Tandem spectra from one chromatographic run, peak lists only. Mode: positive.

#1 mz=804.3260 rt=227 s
peak 81.036 5; peak 132.072 4; peak 177.053 7; peak 178.125 11; peak 214.151 21; peak 229.083 3; peak 232.157 11; peak 263.066 4; peak 309.084 6; peak 453.172 3; peak 557.541 5; peak 578.753 4; peak 595.340 6; peak 602.045 3; peak 632.236 3; peak 665.838 4; peak 752.790 6; peak 760.299 5; peak 786.321 31; peak 787.305 7; peak 787.339 5; peak 804.335 100

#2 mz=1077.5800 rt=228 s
peak 251.107 33; peak 724.187 15; peak 807.054 31; peak 847.312 18; peak 956.867 16; peak 958.177 16; peak 1027.568 14; peak 1031.068 15; peak 1031.263 31; peak 1031.780 100; peak 1047.542 16; peak 1058.432 18; peak 1058.770 16; peak 1065.429 25; peak 1068.911 16; peak 1070.098 15; peak 1071.895 28; peak 1074.600 16; peak 1074.765 26; peak 1075.421 20; peak 1075.751 14; peak 1075.931 16

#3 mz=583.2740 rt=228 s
peak 96.041 48; peak 147.045 100; peak 152.049 76; peak 172.101 53; peak 267.113 52; peak 371.253 62; peak 372.107 48; peak 372.138 53; peak 384.110 57; peak 404.107 57; peak 405.150 48; peak 407.113 57; peak 416.138 48; peak 445.129 69; peak 470.293 52; peak 487.101 66; peak 490.678 45; peak 540.194 83; peak 540.304 52; peak 554.764 74; peak 561.111 60; peak 566.444 86

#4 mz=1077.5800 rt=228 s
peak 251.103 3; peak 586.898 4; peak 729.220 5; peak 729.486 3; peak 795.366 5; peak 878.077 7; peak 1020.591 4; peak 1031.403 5; peak 1031.742 7; peak 1032.054 5; peak 1037.149 4; peak 1058.788 10; peak 1059.243 3; peak 1060.134 4; peak 1060.937 4; peak 1067.436 4; peak 1070.769 10; peak 1074.422 3; peak 1074.921 5; peak 1075.098 3; peak 1075.239 4; peak 1077.596 100

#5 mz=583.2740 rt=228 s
peak 115.038 52; peak 147.041 45; peak 210.148 66; peak 219.159 100; peak 221.092 43; peak 301.027 50; peak 321.100 57; peak 322.248 45; peak 346.068 47; peak 346.207 86; peak 358.279 47; peak 372.179 57; peak 394.065 91; peak 395.142 52; peak 396.188 62; peak 411.247 45; peak 464.116 52; peak 493.076 59; peak 528.247 72; peak 530.682 52; peak 553.265 48; peak 566.435 47

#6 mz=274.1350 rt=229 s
peak 72.044 22; peak 80.052 4; peak 88.038 6; peak 119.074 6; peak 120.932 4; peak 127.101 6; peak 132.064 100; peak 133.069 6; peak 160.040 7; peak 170.119 6; peak 174.057 5; peak 174.080 6; peak 176.079 4; peak 186.125 7; peak 192.103 11; peak 214.129 8; peak 214.148 7; peak 229.171 7; peak 233.084 5; peak 238.053 5; peak 256.186 6; peak 259.158 5

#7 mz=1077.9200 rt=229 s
peak 120.089 2; peak 162.072 1; peak 217.130 1; peak 234.086 2; peak 251.102 2; peak 474.048 1; peak 809.634 1; peak 866.639 1; peak 874.226 2; peak 886.108 1; peak 929.206 2; peak 955.845 2; peak 1058.586 2; peak 1064.100 3; peak 1065.274 3; peak 1067.170 1; peak 1067.458 3; peak 1071.145 1; peak 1072.724 2; peak 1074.923 2; peak 1075.093 4; peak 1077.926 100

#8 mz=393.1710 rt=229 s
peak 120.079 72; peak 127.038 37; peak 147.042 75; peak 151.038 44; peak 163.954 39; peak 169.111 41; peak 169.119 77; peak 171.012 58; peak 206.076 41; peak 208.137 52; peak 221.085 100; peak 265.144 44; peak 265.158 55; peak 269.076 45; peak 277.065 56; peak 288.119 49; peak 303.086 47; peak 303.188 67; peak 346.159 70; peak 357.220 41; peak 359.137 58; peak 376.185 70

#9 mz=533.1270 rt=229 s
peak 120.086 18; peak 123.078 6; peak 213.019 9; peak 225.154 5; peak 227.044 14; peak 227.056 64; peak 228.058 5; peak 245.058 11; peak 245.067 13; peak 245.077 16; peak 329.045 7; peak 329.079 100; peak 329.092 99; peak 330.082 9; peak 330.096 5; peak 370.165 6; peak 393.774 5; peak 395.214 6; peak 428.707 8; peak 450.121 11; peak 474.192 5; peak 515.200 11

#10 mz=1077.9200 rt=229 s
peak 251.104 2; peak 681.210 1; peak 760.820 1; peak 779.307 2; peak 873.313 2; peak 873.729 3; peak 936.421 2; peak 979.299 1; peak 993.862 1; peak 997.268 3; peak 1031.921 4; peak 1032.062 1; peak 1045.697 1; peak 1048.756 2; peak 1067.111 1; peak 1067.751 2; peak 1069.984 2; peak 1070.615 2; peak 1073.305 1; peak 1073.758 1; peak 1075.415 2; peak 1077.929 100

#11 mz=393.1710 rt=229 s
peak 86.104 28; peak 119.053 24; peak 121.032 27; peak 139.037 23; peak 147.041 100; peak 147.052 30; peak 159.056 36; peak 162.067 36; peak 169.113 24; peak 186.057 24; peak 205.089 28; peak 214.153 36; peak 227.050 39; peak 227.105 33; peak 230.135 32; peak 265.153 32; peak 265.167 55; peak 266.118 33; peak 277.068 24; peak 375.176 25; peak 376.221 30; peak 393.166 33

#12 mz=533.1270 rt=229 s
peak 151.111 7; peak 180.072 10; peak 194.086 11; peak 208.132 8; peak 227.048 31; peak 227.057 17; peak 233.045 9; peak 245.056 12; peak 245.071 22; peak 246.073 7; peak 248.076 7; peak 269.060 10; peak 329.073 41; peak 329.088 100; peak 352.156 12; peak 354.183 7; peak 377.949 10; peak 408.163 7; peak 441.095 8; peak 472.303 9; peak 481.126 11; peak 515.832 8

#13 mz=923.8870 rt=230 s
peak 499.149 22; peak 599.339 30; peak 707.243 25; peak 875.475 46; peak 884.794 37; peak 894.886 30; peak 908.794 40; peak 913.656 23; peak 918.769 31; peak 919.244 49; peak 920.243 100; peak 921.491 28

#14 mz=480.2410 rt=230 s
peak 113.067 35; peak 114.982 33; peak 120.087 40; peak 147.041 40; peak 153.088 48; peak 168.135 41; peak 181.059 100; peak 201.132 29; peak 218.122 40; peak 244.150 60; peak 264.111 58; peak 279.180 32; peak 319.144 29; peak 375.660 31; peak 381.112 40; peak 386.094 45; peak 395.227 62; peak 413.736 33; peak 434.225 30; peak 461.277 38; peak 462.228 43; peak 463.250 39

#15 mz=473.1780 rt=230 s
peak 70.072 21; peak 115.087 19; peak 128.069 15; peak 131.068 16; peak 133.094 13; peak 140.079 15; peak 157.112 22; peak 242.216 15; peak 263.123 15; peak 272.099 31; peak 273.124 15; peak 277.242 19; peak 298.088 23; peak 299.097 100; peak 307.142 19; peak 317.105 51; peak 318.150 18; peak 325.068 19; peak 339.175 13; peak 348.085 20; peak 350.153 14; peak 442.118 22

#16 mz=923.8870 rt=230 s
peak 251.109 66; peak 303.114 89; peak 398.180 55; peak 529.192 55; peak 625.049 77; peak 709.216 100; peak 761.988 54; peak 852.129 50; peak 891.355 50; peak 915.065 50; peak 917.501 62; peak 919.043 57; peak 919.641 55; peak 920.729 82

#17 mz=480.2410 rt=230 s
peak 68.052 30; peak 115.038 23; peak 124.073 27; peak 155.072 29; peak 173.135 31; peak 177.064 33; peak 181.056 100; peak 184.076 44; peak 191.073 37; peak 193.124 29; peak 207.070 40; peak 221.139 34; peak 232.155 47; peak 252.123 23; peak 254.102 28; peak 318.141 29; peak 319.143 48; peak 367.122 40; peak 405.296 42; peak 440.662 24; peak 462.116 23; peak 462.277 24

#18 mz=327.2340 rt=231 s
peak 107.091 9; peak 110.977 10; peak 166.121 25; peak 169.073 9; peak 174.015 15; peak 184.135 65; peak 185.084 18; peak 197.068 11; peak 202.062 9; peak 210.150 37; peak 210.160 17; peak 211.095 11; peak 222.995 11; peak 223.881 15; peak 227.168 15; peak 227.182 100; peak 245.093 13; peak 245.190 13; peak 245.201 19; peak 246.117 19; peak 277.127 10; peak 290.209 12

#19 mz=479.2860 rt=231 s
peak 132.101 28; peak 136.083 22; peak 146.068 23; peak 167.050 35; peak 191.117 21; peak 203.030 62; peak 203.041 100; peak 205.059 51; peak 232.159 36; peak 237.242 24; peak 305.161 29; peak 309.097 21; peak 348.224 34; peak 362.142 29; peak 368.396 29; peak 375.164 26; peak 395.127 31; peak 398.223 22; peak 416.168 23; peak 444.096 24; peak 461.221 41; peak 463.274 30

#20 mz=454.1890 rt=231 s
peak 56.056 68; peak 112.116 88; peak 131.075 51; peak 142.156 55; peak 217.129 51; peak 239.113 41; peak 267.110 42; peak 303.113 72; peak 312.681 55; peak 313.095 46; peak 313.152 46; peak 318.109 42; peak 345.165 54; peak 373.254 45; peak 381.204 52; peak 392.064 52; peak 392.250 42; peak 394.173 42; peak 419.128 58; peak 436.154 48; peak 436.327 100; peak 437.099 93

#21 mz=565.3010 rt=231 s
peak 127.094 15; peak 167.043 8; peak 225.086 7; peak 225.132 7; peak 252.121 6; peak 267.060 7; peak 282.137 7; peak 305.087 7; peak 308.078 8; peak 318.139 8; peak 373.155 14; peak 397.652 7; peak 406.155 7; peak 417.250 8; peak 450.463 11; peak 451.673 7; peak 465.312 23; peak 520.353 9; peak 521.347 24; peak 526.069 7; peak 558.322 7; peak 565.308 100

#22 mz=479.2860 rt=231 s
peak 149.045 37; peak 156.982 32; peak 162.061 55; peak 178.131 39; peak 184.139 30; peak 197.119 36; peak 203.032 100; peak 203.042 28; peak 205.053 29; peak 228.168 28; peak 244.007 39; peak 249.037 65; peak 258.097 29; peak 272.195 25; peak 286.176 65; peak 333.194 25; peak 333.312 27; peak 349.265 26; peak 398.860 42; peak 413.151 36; peak 433.229 54; peak 461.146 30

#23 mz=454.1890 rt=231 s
peak 113.081 58; peak 137.059 90; peak 156.108 71; peak 156.115 47; peak 166.126 41; peak 169.094 63; peak 207.069 41; peak 258.160 56; peak 259.115 100; peak 276.128 40; peak 298.150 37; peak 326.257 41; peak 336.148 37; peak 346.098 42; peak 357.188 43; peak 366.146 40; peak 382.270 54; peak 395.113 64; peak 405.138 67; peak 414.184 57; peak 436.221 69; peak 437.091 78

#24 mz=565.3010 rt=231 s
peak 116.076 66; peak 130.048 25; peak 136.077 25; peak 178.130 25; peak 179.128 95; peak 224.208 35; peak 240.032 26; peak 295.115 27; peak 308.114 26; peak 329.228 29; peak 384.195 30; peak 419.154 41; peak 424.123 31; peak 435.953 26; peak 451.083 54; peak 465.303 56; peak 504.148 32; peak 521.364 100; peak 545.691 27; peak 548.371 36; peak 557.214 27; peak 559.163 27

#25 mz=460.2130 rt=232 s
peak 87.043 12; peak 103.040 100; peak 119.076 9; peak 121.093 10; peak 123.074 9; peak 131.071 12; peak 133.086 12; peak 145.057 9; peak 163.093 11; peak 215.090 12; peak 228.045 10; peak 249.055 10; peak 265.094 11; peak 298.885 13; peak 301.110 9; peak 306.177 20; peak 344.156 12; peak 345.070 9; peak 361.153 10; peak 414.003 17; peak 414.212 9; peak 460.207 28

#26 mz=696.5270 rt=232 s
peak 115.049 100; peak 173.109 45; peak 283.105 45; peak 312.138 42; peak 363.125 45; peak 366.107 42; peak 382.128 58; peak 422.138 42; peak 465.935 55; peak 489.176 48; peak 507.063 71; peak 521.238 44; peak 540.661 45; peak 557.279 48; peak 576.305 90; peak 582.137 48; peak 594.228 71; peak 610.235 48; peak 632.294 45; peak 632.312 50; peak 633.275 73; peak 677.857 61

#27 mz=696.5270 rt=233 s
peak 147.037 60; peak 157.110 70; peak 162.024 62; peak 177.096 60; peak 215.141 53; peak 226.108 60; peak 259.088 57; peak 313.151 53; peak 314.172 55; peak 409.122 83; peak 411.023 53; peak 423.161 64; peak 479.101 70; peak 560.738 55; peak 576.163 100; peak 594.140 64; peak 623.677 79; peak 634.326 94; peak 647.274 77; peak 672.171 70; peak 678.319 77; peak 680.091 89

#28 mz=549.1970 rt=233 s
peak 140.067 24; peak 158.107 19; peak 158.120 23; peak 178.065 32; peak 203.078 30; peak 219.160 21; peak 263.097 78; peak 307.099 23; peak 366.228 29; peak 419.087 37; peak 435.328 22; peak 440.169 30; peak 444.157 20; peak 490.238 56; peak 491.161 27; peak 491.209 28; peak 491.224 28; peak 501.184 21; peak 503.155 21; peak 503.203 37; peak 532.280 44; peak 547.325 100

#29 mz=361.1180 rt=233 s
peak 118.055 59; peak 131.049 51; peak 139.996 61; peak 147.094 51; peak 163.113 49; peak 171.105 47; peak 174.151 66; peak 185.099 88; peak 187.062 76; peak 189.119 47; peak 198.111 47; peak 221.100 51; peak 233.029 64; peak 242.124 56; peak 244.103 51; peak 244.131 47; peak 245.984 83; peak 262.215 90; peak 263.093 51; peak 273.091 68; peak 280.125 100; peak 343.096 58

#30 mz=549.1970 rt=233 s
peak 91.055 29; peak 147.083 41; peak 203.061 99; peak 231.084 51; peak 263.027 56; peak 269.149 31; peak 326.138 30; peak 336.948 34; peak 347.122 32; peak 373.172 42; peak 373.188 100; peak 398.331 60; peak 406.086 32; peak 433.836 34; peak 438.219 31; peak 447.190 31; peak 449.146 46; peak 462.144 54; peak 467.152 31; peak 491.195 51; peak 499.191 46; peak 531.209 41

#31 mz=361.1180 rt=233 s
peak 95.092 38; peak 111.046 39; peak 114.091 79; peak 132.045 65; peak 138.066 35; peak 145.071 35; peak 157.110 46; peak 189.044 34; peak 196.067 51; peak 196.085 100; peak 202.125 57; peak 205.078 49; peak 209.104 52; peak 221.136 57; peak 223.047 49; peak 245.990 39; peak 273.110 80; peak 274.125 38; peak 280.159 75; peak 299.113 41; peak 301.118 45; peak 317.126 62

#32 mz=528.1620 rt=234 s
peak 119.069 12; peak 126.071 12; peak 145.052 15; peak 148.031 15; peak 157.107 21; peak 160.040 12; peak 184.075 18; peak 319.147 12; peak 366.128 100; peak 366.147 82; peak 367.136 31; peak 368.163 13; peak 368.182 12; peak 375.114 12; peak 400.227 16; peak 401.232 18; peak 405.192 18; peak 412.160 14; peak 443.985 16; peak 448.148 13; peak 454.226 12; peak 511.284 16

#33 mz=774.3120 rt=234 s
peak 72.045 5; peak 214.146 25; peak 232.151 11; peak 232.161 6; peak 240.151 5; peak 285.080 5; peak 347.193 5; peak 389.165 9; peak 420.061 8; peak 470.078 6; peak 491.106 12; peak 508.187 5; peak 523.220 5; peak 549.792 5; peak 573.463 6; peak 642.285 6; peak 692.141 10; peak 756.312 100; peak 757.317 35; peak 761.303 5; peak 766.281 10; peak 774.303 41

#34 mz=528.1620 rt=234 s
peak 70.065 20; peak 109.027 64; peak 109.032 23; peak 114.106 17; peak 147.050 35; peak 153.057 17; peak 169.055 23; peak 172.038 29; peak 184.072 21; peak 225.116 18; peak 243.138 19; peak 256.067 21; peak 273.091 35; peak 324.032 18; peak 327.131 24; peak 366.137 100; peak 367.136 38; peak 367.737 19; peak 375.130 17; peak 377.222 17; peak 425.139 21; peak 451.976 32

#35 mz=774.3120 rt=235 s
peak 130.045 8; peak 214.134 8; peak 214.149 16; peak 214.165 11; peak 232.150 18; peak 232.159 4; peak 279.087 6; peak 346.186 9; peak 411.137 4; peak 429.066 4; peak 494.472 4; peak 519.087 4; peak 535.033 9; peak 573.120 4; peak 598.044 5; peak 638.095 4; peak 652.188 5; peak 684.684 4; peak 724.277 5; peak 756.314 100; peak 757.311 38; peak 758.331 4

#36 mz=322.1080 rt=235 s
peak 98.069 80; peak 98.077 27; peak 111.048 8; peak 112.111 19; peak 148.047 12; peak 149.024 100; peak 149.034 20; peak 157.112 10; peak 173.138 7; peak 177.103 7; peak 199.152 7; peak 207.068 42; peak 209.019 7; peak 223.089 11; peak 233.086 9; peak 240.026 9; peak 244.061 9; peak 265.108 10; peak 282.108 7; peak 285.037 7; peak 304.173 20; peak 304.188 10

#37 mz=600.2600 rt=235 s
peak 147.046 27; peak 179.120 23; peak 217.134 21; peak 258.172 22; peak 314.180 18; peak 340.250 100; peak 351.075 21; peak 358.264 19; peak 369.195 20; peak 393.309 22; peak 414.154 20; peak 415.086 33; peak 420.215 54; peak 421.235 18; peak 422.212 24; peak 445.054 22; peak 484.743 30; peak 496.666 73; peak 522.265 21; peak 531.769 20; peak 571.214 26; peak 583.418 19

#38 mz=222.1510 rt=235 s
peak 81.068 11; peak 83.081 16; peak 83.087 53; peak 83.094 29; peak 91.053 12; peak 97.974 13; peak 109.071 12; peak 117.072 15; peak 121.036 23; peak 121.045 30; peak 122.040 22; peak 122.047 21; peak 132.087 13; peak 140.104 13; peak 147.009 87; peak 149.123 17; peak 165.072 100; peak 166.073 35; peak 166.084 84; peak 175.141 31; peak 204.123 14; peak 204.181 12

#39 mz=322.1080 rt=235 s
peak 69.043 8; peak 93.073 7; peak 96.048 5; peak 98.072 74; peak 100.993 6; peak 107.055 5; peak 112.112 16; peak 121.063 10; peak 143.084 7; peak 149.027 100; peak 159.083 7; peak 177.093 11; peak 205.100 6; peak 229.100 9; peak 240.153 6; peak 242.092 6; peak 263.088 9; peak 278.136 7; peak 304.183 6; peak 308.137 9; peak 318.809 7; peak 322.113 10

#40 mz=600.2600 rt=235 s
peak 175.069 31; peak 243.141 30; peak 266.174 31; peak 284.232 29; peak 301.218 34; peak 340.252 45; peak 359.033 34; peak 374.291 32; peak 382.167 31; peak 410.705 30; peak 455.260 51; peak 493.197 31; peak 501.184 32; peak 531.181 33; peak 537.199 32; peak 537.222 65; peak 557.349 36; peak 563.840 32; peak 574.302 39; peak 582.273 38; peak 583.205 56; peak 600.258 100

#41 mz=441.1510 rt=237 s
peak 106.071 11; peak 112.084 11; peak 113.087 10; peak 129.112 46; peak 129.122 20; peak 130.122 11; peak 147.046 9; peak 156.139 13; peak 157.047 9; peak 157.056 14; peak 163.076 9; peak 184.070 10; peak 227.065 10; peak 227.132 10; peak 257.139 12; peak 263.084 9; peak 272.105 9; peak 275.155 100; peak 311.146 23; peak 377.189 13; peak 397.206 9; peak 424.210 12

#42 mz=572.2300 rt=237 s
peak 100.119 40; peak 104.108 19; peak 112.112 22; peak 119.053 35; peak 147.046 100; peak 147.057 24; peak 177.043 23; peak 177.055 78; peak 178.135 26; peak 209.081 21; peak 232.146 36; peak 232.160 31; peak 233.160 20; peak 279.093 28; peak 308.120 30; peak 309.118 20; peak 376.088 22; peak 433.018 19; peak 501.242 23; peak 538.053 19; peak 554.238 35; peak 555.232 19

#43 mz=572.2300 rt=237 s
peak 84.088 23; peak 112.115 32; peak 132.069 32; peak 133.073 22; peak 147.042 100; peak 147.053 21; peak 172.128 22; peak 177.053 68; peak 177.064 20; peak 196.140 38; peak 214.142 32; peak 232.155 35; peak 232.164 55; peak 242.155 22; peak 305.111 19; peak 309.106 23; peak 374.949 19; peak 380.080 23; peak 392.060 27; peak 530.134 20; peak 537.218 52; peak 554.248 48

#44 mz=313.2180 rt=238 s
peak 79.056 11; peak 91.056 11; peak 102.066 13; peak 120.078 13; peak 123.042 9; peak 123.120 10; peak 132.056 19; peak 140.109 9; peak 142.121 11; peak 150.098 12; peak 154.124 72; peak 155.128 11; peak 166.136 12; peak 171.147 34; peak 173.028 8; peak 180.147 11; peak 180.998 13; peak 211.113 16; peak 232.083 18; peak 253.222 48; peak 253.237 100; peak 254.230 11

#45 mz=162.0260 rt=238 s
peak 53.004 3; peak 65.034 4; peak 78.040 3; peak 89.037 10; peak 89.045 9; peak 91.055 79; peak 92.055 3; peak 103.008 4; peak 107.051 7; peak 108.997 4; peak 115.057 8; peak 116.050 100; peak 117.052 5; peak 117.058 24; peak 117.067 3; peak 118.052 4; peak 118.065 21; peak 121.001 5; peak 143.088 5; peak 144.050 12; peak 144.164 4; peak 145.036 4

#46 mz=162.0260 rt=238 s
peak 65.036 7; peak 77.044 10; peak 78.033 6; peak 79.052 7; peak 80.048 6; peak 80.947 5; peak 89.037 52; peak 90.044 7; peak 91.054 91; peak 91.064 33; peak 94.060 6; peak 107.078 8; peak 115.053 6; peak 116.050 100; peak 116.057 83; peak 117.059 83; peak 118.065 45; peak 118.074 17; peak 121.068 7; peak 128.064 13; peak 144.043 15; peak 160.025 5

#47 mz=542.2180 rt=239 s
peak 112.112 16; peak 112.119 8; peak 114.051 10; peak 114.062 10; peak 132.065 22; peak 133.071 7; peak 147.044 27; peak 178.121 9; peak 178.129 12; peak 193.104 8; peak 196.132 38; peak 196.144 9; peak 202.058 5; peak 212.060 8; peak 213.091 13; peak 214.143 9; peak 232.151 20; peak 443.323 6; peak 461.893 6; peak 465.245 12; peak 524.232 100; peak 525.240 17

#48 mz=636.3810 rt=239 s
peak 136.070 38; peak 136.086 45; peak 147.043 45; peak 249.180 66; peak 259.178 41; peak 296.125 39; peak 331.102 46; peak 359.174 51; peak 374.087 51; peak 378.216 54; peak 418.263 53; peak 428.273 74; peak 459.150 54; peak 488.207 100; peak 496.682 70; peak 538.135 72; peak 547.109 38; peak 576.196 68; peak 578.245 45; peak 579.747 47; peak 618.255 67; peak 619.318 61

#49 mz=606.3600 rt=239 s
peak 133.075 46; peak 190.075 53; peak 214.154 39; peak 225.168 62; peak 285.114 33; peak 296.197 100; peak 314.105 34; peak 352.926 39; peak 374.284 62; peak 381.989 56; peak 386.033 68; peak 412.230 38; peak 430.132 33; peak 462.060 42; peak 462.198 34; peak 467.081 65; peak 477.292 33; peak 490.083 42; peak 494.083 42; peak 545.699 68; peak 563.161 45; peak 571.376 91

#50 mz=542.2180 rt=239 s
peak 112.114 19; peak 114.053 12; peak 132.065 10; peak 132.072 9; peak 147.046 10; peak 168.138 9; peak 178.127 12; peak 196.137 27; peak 213.092 21; peak 214.146 35; peak 228.156 7; peak 230.066 10; peak 232.151 10; peak 232.161 14; peak 233.160 9; peak 312.146 6; peak 362.242 8; peak 424.144 6; peak 440.276 10; peak 443.332 9; peak 524.229 100; peak 525.234 16

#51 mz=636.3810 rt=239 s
peak 219.108 36; peak 230.071 39; peak 275.151 42; peak 291.065 47; peak 303.106 37; peak 327.084 41; peak 340.160 42; peak 381.133 100; peak 411.098 45; peak 425.190 41; peak 431.067 37; peak 481.539 42; peak 499.209 37; peak 525.205 39; peak 537.161 37; peak 538.189 47; peak 556.161 37; peak 577.236 45; peak 579.186 45; peak 591.141 37; peak 619.225 75; peak 627.265 37

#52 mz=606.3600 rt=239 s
peak 89.062 25; peak 197.034 50; peak 245.164 29; peak 264.121 76; peak 297.168 30; peak 358.174 24; peak 373.143 100; peak 403.169 28; peak 419.736 33; peak 422.115 34; peak 426.257 53; peak 440.257 25; peak 477.334 24; peak 496.214 43; peak 520.747 36; peak 532.071 24; peak 553.237 24; peak 562.269 45; peak 565.157 58; peak 570.097 31; peak 589.122 34; peak 589.329 24

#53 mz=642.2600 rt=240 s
peak 132.065 7; peak 147.048 14; peak 214.143 65; peak 214.154 16; peak 232.156 24; peak 234.122 6; peak 279.092 7; peak 319.111 6; peak 349.164 9; peak 350.164 9; peak 363.125 6; peak 364.186 6; peak 369.085 5; peak 406.103 12; peak 437.270 6; peak 454.914 6; peak 511.055 6; peak 624.213 6; peak 624.263 100; peak 625.256 20; peak 625.279 15; peak 642.265 16

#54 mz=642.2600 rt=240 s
peak 115.043 5; peak 147.036 6; peak 147.049 9; peak 214.139 27; peak 214.149 22; peak 215.104 5; peak 215.149 11; peak 232.153 13; peak 232.163 29; peak 252.178 7; peak 260.173 7; peak 283.017 6; peak 403.262 5; peak 404.138 6; peak 431.068 9; peak 461.096 8; peak 483.738 7; peak 545.321 5; peak 624.264 100; peak 625.264 34; peak 625.287 13; peak 642.263 14

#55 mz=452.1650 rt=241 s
peak 112.118 10; peak 132.073 5; peak 180.114 5; peak 203.035 77; peak 203.048 13; peak 205.026 11; peak 212.130 6; peak 221.045 100; peak 222.041 11; peak 222.053 7; peak 232.151 21; peak 244.210 9; peak 246.053 7; peak 292.093 7; peak 305.122 5; peak 332.115 12; peak 336.143 7; peak 364.076 14; peak 414.131 7; peak 435.155 6; peak 435.220 7; peak 452.165 7

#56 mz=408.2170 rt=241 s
peak 118.090 53; peak 123.081 57; peak 145.033 52; peak 149.056 60; peak 177.059 62; peak 178.123 43; peak 195.070 63; peak 202.151 54; peak 207.062 100; peak 215.089 59; peak 245.172 41; peak 256.112 46; peak 263.026 46; peak 272.172 41; peak 303.160 41; peak 322.092 47; peak 326.145 71; peak 327.064 46; peak 358.213 53; peak 368.196 47; peak 380.249 54; peak 390.187 78

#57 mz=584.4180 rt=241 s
peak 122.067 48; peak 184.082 100; peak 307.092 37; peak 311.190 37; peak 343.837 37; peak 355.219 64; peak 358.266 80; peak 385.055 73; peak 403.165 44; peak 419.096 51; peak 453.256 46; peak 454.113 58; peak 454.129 64; peak 470.918 55; peak 485.320 43; peak 529.228 54; peak 558.245 64; peak 566.189 43; peak 566.322 69; peak 567.267 39; peak 567.461 38; peak 568.218 42

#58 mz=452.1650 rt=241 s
peak 103.053 9; peak 112.110 10; peak 112.116 9; peak 130.077 8; peak 142.128 12; peak 148.968 9; peak 157.080 14; peak 192.967 8; peak 203.033 98; peak 203.041 57; peak 204.040 22; peak 207.062 12; peak 214.138 7; peak 221.046 100; peak 232.151 13; peak 232.163 24; peak 233.164 9; peak 259.017 7; peak 293.070 14; peak 326.111 8; peak 416.162 10; peak 434.183 13

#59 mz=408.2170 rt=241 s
peak 112.112 51; peak 121.069 49; peak 129.059 41; peak 129.097 39; peak 135.082 45; peak 157.070 55; peak 176.077 60; peak 177.054 96; peak 188.113 86; peak 197.122 45; peak 230.074 78; peak 240.102 91; peak 263.026 50; peak 276.142 56; peak 309.229 50; peak 314.037 100; peak 345.116 100; peak 363.205 82; peak 364.226 51; peak 373.079 53; peak 391.187 61; peak 391.297 56

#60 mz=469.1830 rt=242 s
peak 115.090 26; peak 157.105 40; peak 157.116 20; peak 228.079 31; peak 235.077 13; peak 235.094 15; peak 245.223 13; peak 265.147 20; peak 267.101 46; peak 268.107 13; peak 269.126 13; peak 288.241 27; peak 295.097 100; peak 296.096 22; peak 321.080 15; peak 339.082 13; peak 411.143 13; peak 434.183 14; peak 451.200 17; peak 452.185 20; peak 464.181 20; peak 469.180 29

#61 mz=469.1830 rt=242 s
peak 121.069 20; peak 123.050 27; peak 149.022 15; peak 157.105 60; peak 157.113 51; peak 157.135 16; peak 207.069 31; peak 223.068 17; peak 267.087 26; peak 267.107 33; peak 273.099 15; peak 293.132 16; peak 295.093 100; peak 313.113 17; peak 321.082 16; peak 349.195 18; peak 359.151 22; peak 411.120 23; peak 411.147 24; peak 434.159 31; peak 451.120 30; peak 451.201 24

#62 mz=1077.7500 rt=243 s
peak 378.226 9; peak 426.139 7; peak 784.927 12; peak 868.404 4; peak 920.887 8; peak 932.252 17; peak 934.908 5; peak 941.883 9; peak 977.688 4; peak 1018.680 5; peak 1032.086 7; peak 1032.569 5; peak 1058.582 7; peak 1058.767 8; peak 1061.370 6; peak 1067.131 8; peak 1073.175 5; peak 1074.759 6; peak 1075.079 5; peak 1075.120 24; peak 1075.241 5; peak 1077.755 100

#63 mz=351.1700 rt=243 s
peak 120.088 13; peak 127.074 6; peak 131.009 9; peak 138.055 7; peak 158.069 13; peak 166.073 10; peak 168.976 7; peak 170.047 6; peak 208.081 6; peak 210.105 15; peak 210.126 7; peak 212.055 27; peak 221.083 100; peak 222.089 12; peak 238.149 14; peak 251.062 7; peak 253.002 9; peak 259.141 7; peak 269.148 6; peak 311.048 7; peak 322.158 9; peak 334.148 9

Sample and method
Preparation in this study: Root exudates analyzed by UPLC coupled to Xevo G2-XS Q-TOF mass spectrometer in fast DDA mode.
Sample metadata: run type: pooled QC
Title: CoverCrop RootExudates LCMS/MS DDA
Keywords: cover crops
